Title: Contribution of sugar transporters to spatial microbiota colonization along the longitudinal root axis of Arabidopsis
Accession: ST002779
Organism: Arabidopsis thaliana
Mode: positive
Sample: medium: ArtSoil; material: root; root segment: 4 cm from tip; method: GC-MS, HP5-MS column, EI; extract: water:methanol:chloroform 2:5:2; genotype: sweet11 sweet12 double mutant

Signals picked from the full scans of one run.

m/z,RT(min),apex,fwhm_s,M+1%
83.1,20.57,6.0e3,2,-
98.0,20.57,5.1e3,2,-
84.1,20.57,4.5e3,2,-
97.1,20.57,4.3e3,2,-
139.0,20.57,3.3e3,2,18
315.1,20.57,1.9e3,2,28
184.1,20.57,1.7e3,2,-
157.0,20.57,1.7e3,5,-
82.0,20.57,1.5e3,3,-
138.0,20.57,1.3e3,1,-
268.1,20.57,1.3e3,2,-
71.1,20.58,1.0e4,2,-
113.1,20.58,5.5e3,2,-
203.1,20.58,3.7e3,2,-
143.1,20.58,3.7e3,2,-
297.2,20.58,3.2e3,2,32
166.1,20.58,2.5e3,2,-
125.0,20.58,2.4e3,2,-
169.0,20.58,2.1e3,2,-
158.0,20.58,2.0e3,2,-
121.0,20.58,1.7e3,2,-
255.0,20.58,1.4e3,6,-
271.0,20.58,1.9e3,2,-
111.0,20.58,1.6e3,3,-
87.0,20.58,1.6e3,6,-
361.2,20.58,1.2e4,2,35
116.0,20.58,1.9e3,2,-
161.0,20.58,1.6e3,2,-
154.9,20.63,1.4e3,2,-
236.0,20.66,1.3e3,2,-
218.1,20.66,4.4e3,2,-
169.0,20.66,2.8e3,2,-
243.1,20.66,2.5e3,2,-
245.0,20.66,2.0e3,2,26
189.0,20.66,1.8e3,3,-
143.0,20.66,1.6e3,3,-
231.0,20.66,1.5e3,2,-
229.0,20.66,1.5e3,1,-
494.3,20.67,2.4e3,2,46
219.0,20.67,2.4e3,2,-
